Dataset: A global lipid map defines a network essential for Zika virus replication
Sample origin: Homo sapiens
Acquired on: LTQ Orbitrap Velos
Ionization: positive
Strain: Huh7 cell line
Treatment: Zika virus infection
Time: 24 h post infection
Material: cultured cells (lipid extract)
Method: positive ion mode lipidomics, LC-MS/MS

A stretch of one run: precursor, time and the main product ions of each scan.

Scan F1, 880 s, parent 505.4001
(163.2099,9%)
(186.1872,13%)
(235.2100,10%)
(299.3400,12%)
(303.0347,10%)
(318.3800,12%)
(323.1367,16%)
(329.3147,43%)
(335.0190,9%)
(343.1821,15%)
(349.2364,15%)
(353.2281,19%)
(361.4078,15%)
(362.2150,21%)
(393.0435,22%)
(404.3142,9%)
(407.3168,21%)
(420.1016,26%)
(421.0541,26%)
(423.1304,46%)
(423.9341,11%)
(434.4604,11%)
(437.1280,37%)
(438.0750,17%)
(445.2256,69%)
(447.1733,100%)
(448.0133,26%)
(449.3137,15%)
(458.1091,11%)
(460.7962,10%)
(463.0956,17%)
(469.6708,19%)
(487.4198,89%)
(488.4949,54%)
(496.2856,11%)
(497.3398,21%)

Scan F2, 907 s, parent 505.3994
(119.0160,22%)
(203.1967,24%)
(224.1123,25%)
(251.0844,19%)
(257.1889,10%)
(259.1690,16%)
(281.1758,17%)
(309.3604,36%)
(365.3090,17%)
(385.3337,7%)
(394.3716,19%)
(407.3707,17%)
(428.3437,12%)
(430.2430,10%)
(431.3689,38%)
(438.4044,20%)
(448.7600,25%)
(451.3790,32%)
(462.3839,17%)
(473.4658,7%)
(488.5263,45%)
(489.1675,36%)
(489.9554,21%)
(496.3015,51%)
(497.2617,100%)

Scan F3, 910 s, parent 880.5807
(258.0563,79%)
(266.1043,4%)
(283.0942,5%)
(287.0760,42%)
(288.0180,4%)
(311.3358,3%)
(575.6619,27%)
(596.2003,9%)
(598.2814,14%)
(621.4982,3%)
(622.9747,5%)
(623.5804,100%)
(624.2552,24%)
(625.3934,8%)
(638.9700,4%)
(735.5623,11%)
(779.5711,41%)
(793.4623,21%)
(821.4764,4%)
(822.5983,13%)
(850.8661,3%)
(862.8889,3%)

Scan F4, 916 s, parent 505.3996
(221.1042,17%)
(226.2365,22%)
(248.1738,14%)
(248.9942,11%)
(261.1850,21%)
(295.2140,24%)
(310.1928,12%)
(324.8543,8%)
(333.2251,38%)
(378.8335,36%)
(403.1329,47%)
(409.0355,24%)
(414.3048,10%)
(418.2567,16%)
(437.2684,27%)
(445.3696,57%)
(447.1506,22%)
(448.1658,20%)
(461.0811,26%)
(469.5276,27%)
(479.1040,14%)
(487.5249,100%)
(488.3913,69%)
(489.1559,59%)

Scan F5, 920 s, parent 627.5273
(203.1875,4%)
(269.1739,8%)
(270.1811,4%)
(339.2480,45%)
(340.2624,70%)
(341.2463,100%)

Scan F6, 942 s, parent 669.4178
(210.2147,4%)
(308.2066,100%)
(309.2662,85%)
(361.3333,23%)
(362.3584,47%)
(441.3638,6%)
(571.6058,17%)
(611.4062,45%)
(650.6191,5%)
(651.4905,33%)

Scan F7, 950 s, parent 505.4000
(115.1481,13%)
(134.1058,6%)
(178.1099,6%)
(197.0968,4%)
(225.2843,10%)
(239.2533,14%)
(281.0922,6%)
(300.1741,10%)
(309.0760,4%)
(343.9698,6%)
(385.0350,24%)
(391.2880,16%)
(418.1430,6%)
(424.7782,4%)
(432.2867,17%)
(437.1380,19%)
(441.1229,8%)
(445.2542,10%)
(447.0984,32%)
(449.1864,10%)
(453.0777,21%)
(453.6952,26%)
(463.1054,5%)
(469.5073,37%)
(477.9364,15%)
(487.3379,100%)
(488.5731,97%)
(496.8919,23%)

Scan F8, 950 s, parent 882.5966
(258.0469,48%)
(282.9602,11%)
(574.3332,12%)
(578.1236,7%)
(596.2822,8%)
(598.3429,3%)
(600.1829,7%)
(601.6948,6%)
(612.1570,7%)
(622.5214,6%)
(623.4413,14%)
(625.5139,100%)
(626.3364,6%)
(628.4440,4%)
(697.5760,11%)
(700.4942,25%)
(701.5813,3%)
(702.5150,5%)
(735.4749,10%)
(747.3790,6%)
(767.4288,4%)
(777.4904,3%)
(779.4526,5%)
(780.2558,4%)
(781.4948,35%)
(795.5021,11%)
(797.4623,7%)
(800.4919,49%)
(801.2736,4%)
(805.4874,4%)
(806.4323,5%)
(822.5420,11%)
(824.2050,33%)
(836.4965,3%)
(838.4313,4%)
(864.5054,5%)

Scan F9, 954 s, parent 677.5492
(184.0735,100%)
(185.0771,30%)
(186.0779,13%)

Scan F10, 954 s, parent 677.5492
(184.0489,100%)
(185.0549,35%)
(186.0287,14%)
(659.6488,15%)

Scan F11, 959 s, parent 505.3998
(113.1179,6%)
(249.2638,11%)
(250.2508,6%)
(282.3218,12%)
(299.3731,8%)
(329.3602,15%)
(347.3792,12%)
(371.2758,6%)
(372.9322,5%)
(377.4164,6%)
(382.3584,25%)
(389.1297,9%)
(392.6871,17%)
(396.1572,13%)
(402.8232,17%)
(406.4842,26%)
(411.7400,7%)
(418.2717,7%)
(423.0316,14%)
(428.9783,7%)
(437.9248,22%)
(445.2097,38%)
(446.4016,17%)
(447.2579,33%)
(457.2923,10%)
(460.9340,47%)
(462.1228,27%)
(463.1172,9%)
(475.2830,8%)
(487.4155,93%)
(488.3852,92%)
(489.3195,14%)
(490.3536,12%)
(492.7952,4%)
(497.1047,66%)
(505.4036,100%)

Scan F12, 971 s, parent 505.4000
(175.0968,4%)
(181.1543,12%)
(208.1029,7%)
(220.2090,6%)
(235.2534,16%)
(238.2939,7%)
(253.2644,7%)
(282.1437,7%)
(336.3031,5%)
(357.1956,13%)
(362.2879,9%)
(371.2863,6%)
(375.3784,8%)
(380.2593,3%)
(401.4281,4%)
(408.6978,9%)
(421.0988,7%)
(423.5146,6%)
(425.4403,7%)
(431.3799,11%)
(436.8614,3%)
(441.5351,3%)
(443.7586,10%)
(445.4241,27%)
(447.4051,38%)
(449.5123,4%)
(459.0888,8%)
(460.2457,4%)
(463.3739,12%)
(469.3857,15%)
(474.7167,6%)
(484.4448,16%)
(487.4175,100%)
(488.3379,74%)
(496.9054,6%)
(497.5093,6%)
